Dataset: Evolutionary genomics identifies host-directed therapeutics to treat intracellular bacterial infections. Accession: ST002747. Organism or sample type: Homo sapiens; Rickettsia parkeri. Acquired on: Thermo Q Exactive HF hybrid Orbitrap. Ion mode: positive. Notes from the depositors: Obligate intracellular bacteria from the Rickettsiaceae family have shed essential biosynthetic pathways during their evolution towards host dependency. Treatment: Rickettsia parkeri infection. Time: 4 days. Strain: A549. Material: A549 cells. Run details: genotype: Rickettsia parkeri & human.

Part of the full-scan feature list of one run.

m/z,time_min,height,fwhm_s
93.0738,8.55,2.8e6,12
173.0921,8.55,2.2e6,6
304.1612,8.55,1.1e6,3
156.0705,8.55,1.1e6,3
107.0863,8.55,9.5e5,5
102.1277,8.55,7.7e5,39
81.0640,8.55,4.3e5,3
557.2460,8.55,4.3e5,5
149.0266,8.55,3.2e5,3
75.0300,8.55,3.1e5,3
168.0655,8.55,2.8e5,3
89.0754,8.55,1.2e6,2
838.1295,8.55,4.4e5,2
88.0694,8.56,2.7e6,1
368.2290,8.56,2.6e6,3
320.1723,8.56,1.9e6,2
286.1507,8.56,1.4e6,2
267.1085,8.56,1.4e6,2
347.1857,8.56,1.0e6,2
156.1495,8.56,9.5e5,4
244.1290,8.56,9.5e5,7
342.1547,8.56,9.2e5,2
632.3128,8.56,7.5e5,5
324.1976,8.56,5.1e5,2
359.2649,8.56,4.8e5,3
229.1180,8.56,4.7e5,7
345.2494,8.56,4.2e5,4
225.0844,8.56,3.8e5,4
325.2036,8.57,2.6e6,2
100.0756,8.57,2.1e6,11
385.2554,8.57,5.5e5,4
196.0717,8.57,5.0e5,3
193.1315,8.57,4.5e5,4
745.4119,8.57,3.3e5,5
191.0402,8.57,3.1e5,2
185.0323,8.57,2.9e5,2
342.1409,8.57,2.3e5,2
231.0975,8.57,2.2e6,3
320.1588,8.57,7.4e5,3
293.1451,8.57,3.6e5,3
315.2025,8.57,2.9e5,3
315.1272,8.57,2.5e5,2
101.0709,8.58,7.9e5,4
133.0686,8.58,7.0e5,3
150.0951,8.58,5.9e5,3
190.0636,8.58,4.8e5,3
157.0632,8.58,3.8e5,3
334.1905,8.58,2.9e5,2
86.0569,8.58,2.6e5,4
384.1496,8.59,2.8e6,4
87.0632,8.59,2.6e6,3
153.1050,8.59,1.6e6,4
535.2500,8.59,1.6e6,3
298.1768,8.59,1.5e6,3
303.2078,8.59,1.5e6,3
232.1289,8.59,1.4e6,3
248.1128,8.59,1.2e6,3
303.1448,8.59,1.0e6,4
198.1235,8.59,9.1e5,4
173.0835,8.59,8.7e5,3
148.0736,8.59,7.5e5,3
530.2189,8.59,7.4e5,3
325.1901,8.59,7.0e5,3
156.0791,8.59,5.6e5,3
278.1605,8.59,5.5e5,3
327.1661,8.59,3.9e5,7
171.0762,8.59,3.7e5,3
192.1380,8.59,2.9e5,70
136.0783,8.59,2.9e5,3
366.1391,8.60,8.0e5,3
214.0319,8.60,2.6e5,8
296.0656,8.61,2.0e6,3
663.2345,8.61,1.0e6,2
247.0580,8.61,9.9e5,3
431.1921,8.61,4.6e5,3
389.1793,8.61,4.0e5,3
71.0733,8.61,3.4e5,2
184.0732,8.62,2.4e6,4
460.2051,8.62,8.6e5,2
64.7772,8.62,7.4e5,4
64.7783,8.62,5.4e5,4
221.0185,8.62,4.5e5,2
316.1627,8.62,3.6e5,2
387.2708,8.62,3.6e5,8
70.0218,8.62,3.4e5,3
124.0586,8.62,2.7e5,33
70.0229,8.62,2.6e5,2
234.0969,8.62,2.4e5,16
125.0000,8.62,1.2e6,4
284.1061,8.62,4.2e5,4
314.1467,8.62,2.6e5,6
228.0685,8.62,2.4e5,22
259.2787,8.63,6.0e5,4
195.1227,8.63,2.4e5,5
601.1611,8.64,2.2e6,3
149.0232,8.64,4.0e5,57
416.2246,8.64,2.7e5,4
405.2088,8.64,1.1e6,3
344.0909,8.64,1.0e6,3
286.0554,8.64,6.2e5,3
346.0090,8.64,4.9e5,4
304.0658,8.65,3.0e6,3
660.1725,8.65,1.8e6,3
468.1455,8.65,1.5e6,3
276.0710,8.65,9.1e5,3
80.5177,8.65,7.8e5,3
339.1031,8.65,7.5e5,3
194.0447,8.65,7.3e5,3
258.0611,8.65,7.1e5,3
212.0552,8.65,6.0e5,2
345.0621,8.65,5.7e5,6
80.5192,8.65,5.1e5,3
190.1184,8.65,4.8e5,4
229.1182,8.65,3.8e5,5
453.2633,8.65,3.6e5,3
472.2396,8.65,3.3e5,3
605.2922,8.65,2.9e5,4
427.1190,8.66,3.0e6,3
665.1277,8.66,2.6e6,3
430.1379,8.66,1.9e6,3
60.0445,8.66,1.3e6,3
63.0633,8.66,8.9e5,4
214.0772,8.66,7.5e5,8
214.1001,8.66,6.7e5,8
91.0581,8.66,5.0e5,4
214.1050,8.66,3.9e5,8
108.0623,8.66,3.9e5,3
748.1879,8.66,3.5e5,2
214.0316,8.66,3.1e5,4
214.1456,8.66,2.3e5,10
88.0393,8.66,8.5e5,4
77.0390,8.66,4.5e5,3
214.0799,8.66,4.4e5,6
210.0583,8.66,3.1e5,13
347.1922,8.66,2.4e5,3
162.0759,8.67,1.1e6,6
566.1816,8.67,3.7e5,3
565.1983,8.67,2.4e5,2
227.1023,8.68,3.0e6,6
255.1449,8.68,1.3e6,4
230.1132,8.68,1.3e6,6
278.1602,8.68,3.8e5,5
297.1077,8.68,2.6e5,2
540.1661,8.68,2.5e5,3
273.1555,8.68,2.5e5,3
457.1113,8.69,3.9e5,4
512.1715,8.69,2.8e5,3
276.1551,8.69,1.2e6,3
120.0655,8.69,3.6e5,4
366.0403,8.69,2.6e5,5
289.1501,8.70,2.6e5,3
454.1299,8.71,1.7e6,3
258.1442,8.71,7.2e5,4
270.1638,8.71,2.7e5,3
90.9766,8.71,2.5e5,2
123.0552,8.71,3.0e6,23
93.0737,8.71,2.3e6,3
98.9841,8.71,1.5e6,5
87.0553,8.71,1.1e6,3
590.3140,8.71,3.1e5,5
134.0810,8.71,3.0e5,4
430.2292,8.71,2.6e5,3
155.0426,8.72,8.6e5,3
116.0342,8.72,8.0e5,3
322.1058,8.73,3.2e5,3
144.9821,8.73,3.0e5,12
214.9688,8.73,2.8e5,4
319.1397,8.73,1.1e6,4
136.0616,8.73,7.3e5,6
359.2396,8.73,4.6e5,4
290.1342,8.73,2.9e5,3
628.3293,8.73,2.9e5,8
87.0632,8.74,2.9e6,1
322.1870,8.74,1.9e6,5
260.1966,8.74,7.7e5,5
171.0051,8.74,6.2e5,8
472.1484,8.74,4.8e5,4
304.1499,8.74,3.6e5,5
361.1974,8.74,3.2e5,7
294.1809,8.74,2.7e5,5
286.1394,8.75,3.1e5,9
188.0316,8.75,2.6e5,5
302.2183,8.76,2.2e6,4
621.3355,8.76,2.2e6,8
469.1298,8.76,1.6e6,5
152.0855,8.76,6.1e5,4
362.9847,8.76,5.6e5,6
198.1765,8.76,2.8e5,28
214.1015,8.76,6.6e5,6
295.1132,8.76,5.1e5,3
170.0423,8.77,1.0e6,3
131.0337,8.77,7.9e5,3
215.0882,8.77,3.9e5,3
173.0612,8.77,3.9e5,2
592.2076,8.77,2.6e5,3
80.0494,8.77,2.4e5,12
298.1322,8.77,2.4e5,2
105.0738,8.78,3.0e6,3
218.1133,8.78,2.9e6,4
361.1827,8.78,1.6e6,4
85.0477,8.78,1.6e6,3
149.0574,8.78,1.5e6,3
192.9871,8.78,1.4e6,4
171.0763,8.78,7.1e5,2
152.0763,8.78,3.9e5,4
318.0582,8.78,3.9e5,4
333.1762,8.78,2.6e5,3
100.0756,8.78,2.1e6,5
621.8368,8.78,1.3e6,8
132.0623,8.78,6.8e5,4
85.0284,8.78,6.4e5,3
373.7005,8.78,5.1e5,2
200.1027,8.78,3.6e5,6
192.0240,8.78,3.4e5,5
148.5681,8.79,3.0e5,3
360.1410,8.79,2.6e5,2
728.4397,8.80,2.5e5,3
77.0389,8.80,3.1e5,3
177.0999,8.81,1.3e6,5
221.1132,8.81,1.1e6,4
70.0651,8.81,4.8e5,3
201.0870,8.81,4.0e5,7
125.0709,8.81,3.1e5,25
141.0658,8.81,2.6e5,5
177.0868,8.82,2.3e6,5
116.0706,8.82,2.0e6,6
269.1606,8.82,1.9e6,5
74.0964,8.82,1.9e6,11
166.1203,8.82,1.1e6,5
114.0550,8.82,8.9e5,5
115.0866,8.82,8.4e5,5
182.1404,8.82,6.3e5,5
133.0971,8.82,5.3e5,4
525.8057,8.82,4.8e5,2
160.0735,8.82,4.7e5,3
519.1543,8.82,2.6e5,3
211.1328,8.82,2.5e5,12
130.0975,8.82,2.5e5,3
373.1805,8.82,1.2e6,3
188.1290,8.82,9.9e5,4
358.2422,8.82,4.1e5,4
158.0924,8.82,3.2e5,4
172.1525,8.83,1.4e6,4
117.1022,8.83,8.6e5,5
70.0653,8.83,5.2e5,4
331.0019,8.83,2.8e5,13
86.0600,8.83,2.6e5,7
77.0389,8.84,5.0e5,4
214.1006,8.84,6.6e5,6
214.0590,8.84,3.9e5,4
220.0667,8.84,2.9e5,4
210.1575,8.85,4.7e5,4
195.1571,8.85,3.2e5,32
230.1133,8.86,2.8e6,3
93.0738,8.86,2.3e6,9
294.1809,8.86,1.2e6,3
114.0913,8.86,1.0e6,152
183.1237,8.86,7.7e5,3
328.1500,8.86,7.4e5,5
222.0970,8.86,7.2e5,2
619.3179,8.86,6.6e5,3
112.1120,8.86,6.2e5,6
302.1343,8.86,6.1e5,5
188.9030,8.86,4.9e5,3
187.4522,8.86,4.8e5,3
329.2056,8.86,4.6e5,4
130.1590,8.86,4.2e5,20
790.4262,8.86,3.4e5,5
380.1660,8.86,3.4e5,2
182.1023,8.86,3.1e5,5
184.1499,8.86,3.0e5,5
205.1289,8.86,2.5e5,3
473.2770,8.86,2.5e5,3
474.2871,8.87,8.7e5,6
798.9397,8.87,7.2e5,5
133.0801,8.87,5.8e5,12
787.4764,8.87,5.5e5,3
539.3076,8.87,4.7e5,3
203.0526,8.87,3.4e5,2
226.2163,8.87,2.7e5,16
507.7880,8.87,2.7e5,2
391.1583,8.87,2.7e5,3
354.2131,8.87,2.4e5,3
472.6085,8.87,9.3e5,3
204.0979,8.87,7.0e5,4
564.8189,8.87,6.6e5,4
217.0664,8.87,4.8e5,5
322.1065,8.88,6.1e5,3
493.2784,8.88,5.7e5,4
374.1555,8.88,3.4e5,3
373.2553,8.88,3.2e5,3
107.0702,8.88,3.0e5,64
224.2006,8.88,2.4e5,18
214.1012,8.89,5.9e5,6
238.0449,8.89,1.5e6,4
564.3173,8.89,1.2e6,4
431.1186,8.89,3.0e5,3
345.2242,8.90,7.2e5,3
423.7283,8.90,6.5e5,3
292.1024,8.90,5.9e5,4
198.0522,8.90,3.9e5,4
305.1241,8.90,3.1e5,4
332.0949,8.91,1.6e6,4
124.0869,8.91,7.7e5,4
274.0919,8.91,5.4e5,4
711.3543,8.91,4.7e5,3
702.3777,8.91,4.4e5,3
241.0793,8.91,3.7e5,3
252.6389,8.91,3.4e5,3
332.6923,8.91,3.3e5,5
260.1966,8.91,1.1e6,3
64.0159,8.91,6.1e5,10
214.0799,8.92,6.8e5,13
77.0390,8.92,4.7e5,18
90.9766,8.92,2.3e5,7
402.0938,8.93,2.1e6,3
204.1474,8.94,2.5e6,4
158.1287,8.94,4.5e5,4
74.0964,8.95,1.6e6,3
225.1322,8.95,4.1e5,3
214.0772,8.96,7.0e5,19
217.0884,8.96,5.1e5,18
833.4576,8.96,5.2e5,4
343.1234,8.96,3.3e5,7
365.1051,8.97,1.6e6,8
360.1497,8.97,8.5e5,7
88.0757,8.97,6.7e5,62
312.1163,8.97,4.5e5,2
203.0989,8.97,3.2e5,5
142.9480,8.97,2.4e5,10
114.0662,8.98,1.5e6,21
168.0766,8.98,8.1e5,5
74.0600,8.98,7.5e5,22
162.0760,8.98,7.2e5,17
577.3504,8.98,6.8e5,3
405.1435,8.98,3.2e5,3
716.0641,8.98,3.1e5,3
216.9847,8.98,2.4e5,4
118.0862,8.98,2.0e6,23
74.0964,8.98,1.7e6,2
182.9850,8.98,1.1e6,21
195.0029,8.98,7.4e5,4
234.0969,8.98,2.5e5,13
655.8380,8.99,3.3e5,4
362.1655,8.99,2.6e5,4
98.9841,9.00,2.0e6,5
716.3987,9.00,3.6e5,4
122.0811,9.00,1.9e6,16
133.0607,9.00,1.3e6,3
367.1207,9.00,6.9e5,3
712.0483,9.00,5.8e5,2
405.1977,9.00,5.7e5,3
251.1234,9.00,4.9e5,3
293.1656,9.00,3.2e5,4
542.0656,9.00,3.1e5,3
775.3938,9.00,2.5e5,3
213.1343,9.00,2.4e5,5
392.0338,9.00,2.4e5,2
100.0756,9.01,1.9e6,6
106.0862,9.01,1.5e6,17
370.0520,9.01,1.4e6,3
114.0662,9.01,1.3e6,8
487.7848,9.01,1.2e6,3
136.0617,9.01,1.1e6,9
333.1764,9.01,7.7e5,3
205.0817,9.01,7.6e5,5
695.1329,9.01,6.5e5,2
355.7553,9.01,4.7e5,6
389.1778,9.01,3.8e5,3
87.0160,9.01,2.9e5,3
634.3564,9.01,2.7e5,5
845.1380,9.01,2.3e5,2
177.0868,9.02,8.4e5,3
170.0116,9.02,2.9e5,3
359.2398,9.02,7.7e5,4
426.7376,9.03,1.5e6,4
655.1536,9.03,1.2e6,4
830.9921,9.03,3.8e5,4
146.1650,9.03,2.8e5,3
359.2648,9.03,2.6e5,5
248.1238,9.04,2.6e5,3
214.0306,9.04,2.6e5,11
732.7469,9.05,5.3e5,4
218.1134,9.05,3.8e5,3
142.0321,9.05,3.4e5,3
309.6171,9.05,3.2e5,2
290.0803,9.05,3.2e5,5
306.5760,9.05,3.2e5,2
103.1229,9.05,2.5e5,4
77.0227,9.05,2.9e6,3
179.0483,9.05,2.6e6,3
233.0588,9.05,1.3e6,3
637.1563,9.05,7.4e5,3
162.0218,9.05,6.9e5,3
84.0451,9.05,4.5e5,2
76.0222,9.05,4.1e5,3
291.0644,9.05,3.9e5,3
656.1565,9.05,3.9e5,3
245.0588,9.05,3.5e5,3
77.2721,9.05,3.4e5,3
